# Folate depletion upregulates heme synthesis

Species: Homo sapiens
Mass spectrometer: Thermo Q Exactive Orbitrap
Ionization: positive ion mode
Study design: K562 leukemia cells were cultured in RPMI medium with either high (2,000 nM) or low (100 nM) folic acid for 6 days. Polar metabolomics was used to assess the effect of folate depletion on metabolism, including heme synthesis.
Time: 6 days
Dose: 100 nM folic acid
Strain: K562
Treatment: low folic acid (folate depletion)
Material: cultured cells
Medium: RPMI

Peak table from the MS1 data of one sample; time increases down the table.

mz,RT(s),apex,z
283.044,206,7.5e5,-
171.040,206,6.5e5,-
231.067,206,6.2e5,-
185.158,206,5.8e5,-
329.050,206,5.6e5,-
154.014,206,5.6e5,-
382.188,206,5.0e5,-
220.093,206,5.0e5,-
219.050,206,4.9e5,-
411.178,206,3.7e5,-
166.098,206,3.6e5,-
253.140,206,3.6e5,-
355.114,206,3.1e5,-
141.036,206,2.6e5,-
282.118,206,2.5e5,-
218.103,206,1.8e5,-
364.116,209,1.5e6,-
267.050,209,1.3e6,-
148.061,209,1.3e6,-
190.071,209,1.2e6,-
119.034,209,1.1e6,-
259.043,209,8.0e5,-
254.066,209,7.0e5,-
381.086,209,6.8e5,-
500.174,209,6.5e5,-
399.145,209,5.7e5,-
192.082,209,4.9e5,-
377.163,209,4.8e5,-
177.057,209,4.7e5,-
209.092,209,4.6e5,-
119.061,209,4.4e5,-
387.151,209,4.4e5,-
265.130,209,3.4e5,-
173.038,209,3.2e5,-
170.097,209,3.1e5,-
412.162,209,2.2e5,-
120.068,211,1.6e6,-
192.029,211,8.4e5,-
201.040,211,5.1e5,-
185.107,211,4.7e5,-
273.060,211,4.3e5,-
124.040,211,3.8e5,-
182.009,211,3.6e5,-
370.098,211,3.6e5,-
138.019,211,3.0e5,-
348.093,211,2.9e5,-
362.109,211,2.8e5,-
377.146,211,2.4e5,-
152.082,211,1.7e5,-
113.064,213,7.5e5,-
185.104,213,7.1e5,-
315.130,213,6.5e5,-
113.102,213,5.3e5,-
217.119,213,4.1e5,-
352.103,213,2.8e5,-
178.123,213,2.3e5,-
113.038,215,1.3e6,-
113.084,215,6.5e5,-
139.123,215,3.5e5,-
169.097,215,2.5e5,-
305.142,217,9.0e5,-
287.057,217,7.5e5,-
109.076,217,6.9e5,-
208.022,217,3.0e5,-
284.096,217,2.2e5,-
113.078,219,1.2e6,-
136.003,219,1.1e6,-
118.123,219,5.2e5,-
82.053,219,4.9e5,-
233.121,219,3.0e5,-
227.223,219,2.6e5,-
154.045,219,2.2e5,-
271.075,221,1.2e6,-
157.078,221,4.3e5,-
139.068,221,2.7e5,-
232.155,221,2.7e5,-
250.119,221,2.4e5,-
380.082,221,1.8e5,-
239.055,221,1.8e5,-
283.093,224,1.4e6,-
400.109,224,1.2e6,-
156.077,224,7.1e5,-
347.061,224,6.7e5,-
193.072,224,3.3e5,-
230.248,224,2.8e5,-
81.045,224,2.8e5,-
386.093,224,2.8e5,-
364.088,224,2.6e5,-
348.093,224,2.6e5,-
329.049,224,2.1e5,-
324.092,224,2.0e5,-
704.578,224,1.9e5,-
190.011,224,1.8e5,-
315.082,224,1.8e5,-
99.055,226,1.6e6,-
168.029,226,1.5e6,-
262.092,226,1.4e6,-
150.055,226,1.0e6,-
241.082,226,9.9e5,-
211.072,226,8.3e5,-
150.113,226,6.7e5,-
220.045,226,6.0e5,-
255.098,226,6.0e5,-
303.082,226,5.6e5,-
268.129,226,4.1e5,-
392.119,226,4.1e5,-
230.988,226,3.5e5,-
337.102,226,3.4e5,-
257.113,226,3.3e5,-
440.141,226,3.3e5,-
405.064,226,3.1e5,-
243.061,226,2.9e5,-
412.109,226,2.9e5,-
173.056,226,2.9e5,-
251.114,226,2.8e5,-
319.114,226,2.7e5,-
446.130,226,2.6e5,-
287.146,226,2.4e5,-
100.039,226,2.3e5,-
169.025,226,2.2e5,-
286.056,226,2.2e5,-
398.166,226,2.1e5,-
163.133,226,1.8e5,-
159.077,226,1.6e5,-
201.051,228,1.3e6,-
228.062,228,7.2e5,-
107.060,228,5.9e5,-
329.115,228,5.7e5,-
166.050,228,4.9e5,-
188.019,228,4.1e5,-
234.134,228,3.3e5,-
129.066,228,3.0e5,-
264.108,228,3.0e5,-
144.982,228,2.8e5,-
197.056,228,2.8e5,-
223.072,228,2.8e5,-
244.045,228,2.7e5,-
284.077,228,2.2e5,-
407.152,228,2.1e5,-
187.035,228,2.1e5,-
285.060,228,1.9e5,-
160.061,228,1.8e5,-
236.019,228,1.4e5,-
350.108,228,1.2e5,-
256.093,230,8.0e5,-
385.170,230,7.3e5,-
194.045,230,5.6e5,-
241.071,230,3.5e5,-
157.170,230,3.3e5,-
258.061,230,3.0e5,-
165.066,230,3.0e5,-
326.108,230,2.7e5,-
270.061,230,2.7e5,-
230.102,230,2.6e5,-
229.034,230,2.6e5,-
193.060,230,2.5e5,-
303.119,230,2.4e5,-
330.081,230,2.4e5,-
428.141,230,2.3e5,-
158.045,230,2.3e5,-
333.093,230,2.2e5,-
213.040,230,1.9e5,-
277.118,230,1.6e5,-
230.114,230,1.3e5,-
169.098,230,1.3e5,-
314.051,230,1.3e5,-
272.040,232,8.3e5,-
229.082,232,7.0e5,-
192.087,232,6.4e5,-
312.033,232,6.4e5,-
419.130,232,6.3e5,-
257.077,232,5.9e5,-
313.103,232,5.2e5,-
239.064,232,4.8e5,-
145.061,232,4.7e5,-
144.066,232,4.3e5,-
304.139,232,4.3e5,-
198.040,232,3.8e5,-
310.113,232,3.1e5,-
235.071,232,2.8e5,-
814.632,232,2.6e5,1
308.134,232,2.4e5,-
226.082,232,2.2e5,-
84.509,232,2.2e5,-
138.019,232,2.2e5,-
321.056,232,2.0e5,-
331.114,232,2.0e5,-
254.114,232,1.9e5,-
311.087,232,1.8e5,-
243.079,232,1.8e5,-
317.098,232,1.7e5,-
161.045,232,1.7e5,-
249.108,232,1.6e5,-
315.119,232,1.6e5,-
333.130,232,1.6e5,-
263.076,232,1.5e5,-
159.029,232,1.5e5,-
195.029,232,1.4e5,-
370.135,232,1.4e5,-
228.232,232,1.4e5,-
